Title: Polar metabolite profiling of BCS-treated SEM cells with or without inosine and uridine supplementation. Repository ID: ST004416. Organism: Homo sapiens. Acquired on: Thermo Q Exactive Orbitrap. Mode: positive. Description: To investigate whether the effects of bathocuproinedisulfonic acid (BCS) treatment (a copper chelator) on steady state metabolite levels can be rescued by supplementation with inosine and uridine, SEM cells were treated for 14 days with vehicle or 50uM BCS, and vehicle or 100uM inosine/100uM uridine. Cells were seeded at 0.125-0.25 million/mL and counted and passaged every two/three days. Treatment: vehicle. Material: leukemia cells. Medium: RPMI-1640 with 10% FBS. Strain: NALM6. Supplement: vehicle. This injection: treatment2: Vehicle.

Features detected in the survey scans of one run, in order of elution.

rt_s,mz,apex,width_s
450,296.065,3.9e5,17
450,90.091,3.2e5,25
450,251.185,2.9e5,76
450,401.136,2.9e5,14
450,112.087,2.2e5,24
450,81.045,2.1e5,10
451,71.073,9.4e5,18
451,290.134,7.1e5,25
451,72.055,7.0e5,16
451,310.112,5.8e5,15
451,247.092,5.8e5,7
451,430.127,4.1e5,25
451,676.061,3.9e5,16
451,274.091,3.5e5,31
451,294.108,3.1e5,11
451,129.102,2.7e5,23
452,296.131,9.5e5,115
452,132.056,7.7e5,18
452,316.163,2.5e5,8
452,123.055,2.3e5,5
452,285.109,2.1e5,9
452,198.149,2.0e5,81
454,458.122,6.7e5,13
454,135.080,3.1e5,43
454,79.006,2.3e5,14
455,262.103,6.7e5,16
455,394.134,5.2e5,31
455,263.146,4.3e5,13
455,270.148,4.1e5,34
455,343.163,3.9e5,16
455,71.072,3.2e5,24
455,456.134,3.0e5,13
455,281.139,2.4e5,30
455,79.450,2.3e5,9
456,258.082,7.3e5,25
456,662.059,4.6e5,16
456,191.055,3.6e5,14
456,194.085,3.2e5,10
456,185.076,2.6e5,18
456,688.112,2.6e5,13
456,171.040,2.1e5,20
457,361.087,7.1e5,24
457,441.131,5.0e5,23
457,143.034,4.8e5,19
457,285.094,3.3e5,29
457,238.092,3.2e5,10
457,178.071,3.0e5,16
458,83.060,8.0e5,298
458,87.079,6.5e5,17
458,721.505,4.5e5,22
458,405.208,4.1e5,25
458,312.092,3.6e5,16
458,79.672,2.3e5,13
459,495.062,7.5e5,14
459,389.056,6.8e5,16
459,293.085,6.6e5,24
459,166.062,5.1e5,19
459,304.113,4.9e5,16
459,178.123,4.4e5,21
459,142.050,4.3e5,24
459,656.069,3.9e5,10
459,251.124,3.6e5,14
459,718.056,3.3e5,15
459,221.065,3.1e5,8
459,226.092,2.9e5,15
459,664.057,2.6e5,8
459,227.055,2.4e5,17
459,115.050,2.4e5,7
460,147.029,8.1e5,9
460,243.050,6.8e5,14
460,236.076,6.5e5,11
460,658.066,5.9e5,18
460,293.097,5.7e5,24
460,181.038,5.5e5,17
460,607.059,5.0e5,18
460,505.048,4.4e5,11
460,275.087,4.3e5,15
460,409.077,4.3e5,30
460,285.057,4.2e5,17
460,79.228,4.1e5,10
460,85.028,3.9e5,11
460,131.082,3.7e5,13
460,289.040,3.4e5,9
460,603.066,3.4e5,11
460,397.044,3.3e5,11
460,218.066,3.3e5,13
460,286.113,2.9e5,19
460,400.144,2.6e5,23
460,157.013,2.5e5,13
460,812.613,2.3e5,21
460,214.180,2.0e5,25
460,234.040,2.0e5,10
460,83.085,1.7e5,8
462,256.104,9.2e5,16
462,129.018,8.3e5,14
462,660.063,6.8e5,17
462,721.053,6.1e5,18
462,358.071,5.4e5,15
462,268.102,5.3e5,24
462,111.008,4.9e5,21
